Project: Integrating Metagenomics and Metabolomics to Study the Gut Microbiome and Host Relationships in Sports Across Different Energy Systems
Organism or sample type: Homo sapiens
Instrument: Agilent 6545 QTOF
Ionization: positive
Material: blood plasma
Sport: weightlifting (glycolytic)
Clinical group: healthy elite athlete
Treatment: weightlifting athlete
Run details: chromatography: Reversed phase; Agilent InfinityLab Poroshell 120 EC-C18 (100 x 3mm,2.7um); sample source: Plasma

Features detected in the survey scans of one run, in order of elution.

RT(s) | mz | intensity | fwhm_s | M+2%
728 | 121.040 | 1.4e3 | 21 | -
729 | 119.086 | 2.7e3 | 8 | -
729 | 414.357 | 1.4e3 | 6 | -
729 | 416.374 | 1.4e3 | 5 | -
730 | 105.034 | 5.2e3 | 11 | -
730 | 530.325 | 4.6e3 | 5 | -
730 | 392.313 | 1.7e3 | 7 | -
731 | 299.162 | 6.2e3 | 5 | -
731 | 163.076 | 4.9e3 | 12 | -
731 | 421.233 | 4.4e3 | 5 | -
731 | 365.137 | 3.0e3 | 9 | -
731 | 89.940 | 1.4e3 | 19 | -
732 | 548.372 | 7.0e3 | 4 | -
732 | 445.296 | 2.7e3 | 5 | -
732 | 271.264 | 1.7e3 | 42 | -
732 | 117.935 | 1.4e3 | 30 | -
733 | 398.363 | 3.1e3 | 5 | -
733 | 165.055 | 1.3e3 | 33 | -
734 | 594.352 | 2.2e3 | 4 | -
734 | 62.929 | 1.3e3 | 10 | -
734 | 780.591 | 1.3e3 | 10 | -
735 | 532.339 | 5.5e3 | 5 | -
735 | 548.312 | 1.2e3 | 10 | -
736 | 105.934 | 1.8e3 | 31 | -
736 | 417.376 | 1.7e3 | 4 | -
736 | 225.186 | 1.5e3 | 8 | -
736 | 534.291 | 1.3e3 | 14 | -
737 | 787.659 | 1.5e3 | 11 | -
737 | 465.171 | 1.3e3 | 33 | -
738 | 219.175 | 1.8e3 | 4 | -
738 | 112.099 | 1.5e3 | 23 | -
738 | 568.428 | 1.3e3 | 32 | -
739 | 466.329 | 1.6e3 | 4 | -
739 | 230.249 | 1.6e3 | 10 | -
739 | 371.163 | 1.2e3 | 20 | -
740 | 452.374 | 6.6e3 | 4 | -
740 | 358.368 | 6.5e3 | 5 | -
740 | 414.359 | 2.6e3 | 4 | -
740 | 468.309 | 2.1e3 | 4 | -
740 | 355.285 | 1.9e3 | 5 | -
740 | 395.277 | 1.8e3 | 4 | -
740 | 415.359 | 1.4e3 | 9 | -
741 | 385.379 | 3.8e3 | 5 | -
741 | 324.327 | 2.9e3 | 4 | -
741 | 458.347 | 1.8e3 | 7 | -
741 | 505.351 | 1.4e3 | 10 | -
742 | 281.173 | 8.8e3 | 4 | -
742 | 309.327 | 7.7e3 | 4 | -
742 | 83.049 | 3.3e3 | 4 | -
742 | 129.055 | 3.3e3 | 5 | -
742 | 544.388 | 2.3e3 | 5 | -
742 | 55.055 | 1.9e3 | 4 | -
742 | 249.185 | 1.6e3 | 28 | -
742 | 277.216 | 1.5e3 | 30 | -
742 | 449.363 | 1.3e3 | 6 | -
742 | 279.094 | 1.3e3 | 47 | -
743 | 464.314 | 6.7e3 | 5 | -
743 | 522.876 | 1.9e3 | 9 | -
744 | 369.384 | 4.9e3 | 7 | -
744 | 440.410 | 3.1e3 | 4 | -
744 | 374.364 | 2.2e3 | 4 | -
744 | 771.605 | 1.2e3 | 22 | -
745 | 104.107 | 8.9e3 | 5 | -
745 | 577.170 | 6.7e3 | 6 | -
745 | 530.359 | 5.9e3 | 5 | -
745 | 548.313 | 3.0e3 | 4 | -
745 | 324.363 | 2.4e3 | 7 | -
745 | 632.262 | 2.1e3 | 4 | -
746 | 471.348 | 7.5e3 | 5 | -
746 | 472.351 | 4.0e3 | 4 | -
746 | 500.361 | 4.0e3 | 6 | -
746 | 599.246 | 1.8e3 | 6 | -
747 | 459.179 | 6.5e3 | 6 | -
747 | 443.206 | 6.3e3 | 6 | -
747 | 341.267 | 4.6e3 | 5 | -
747 | 421.224 | 4.5e3 | 6 | -
747 | 360.363 | 4.4e3 | 5 | -
747 | 281.052 | 4.2e3 | 4 | -
747 | 371.102 | 3.3e3 | 4 | -
747 | 361.366 | 2.0e3 | 7 | -
747 | 904.478 | 1.4e3 | 24 | -
748 | 319.285 | 5.7e3 | 7 | -
748 | 478.347 | 5.2e3 | 7 | -
748 | 570.353 | 3.8e3 | 5 | -
748 | 469.836 | 2.9e3 | 5 | -
748 | 259.112 | 2.6e3 | 4 | -
748 | 528.341 | 1.6e3 | 4 | -
748 | 341.288 | 1.3e3 | 20 | -
749 | 456.335 | 3.6e3 | 5 | -
749 | 768.554 | 1.5e3 | 12 | -
749 | 298.365 | 1.3e3 | 12 | -
750 | 447.822 | 4.0e3 | 5 | -
750 | 759.627 | 3.0e3 | 9 | -
750 | 894.637 | 1.7e3 | 7 | -
751 | 270.316 | 8.8e3 | 9 | -
751 | 425.809 | 3.1e3 | 7 | -
751 | 548.335 | 2.7e3 | 4 | -
751 | 434.322 | 1.7e3 | 6 | -
752 | 850.610 | 3.7e3 | 6 | -
752 | 273.185 | 3.3e3 | 5 | -
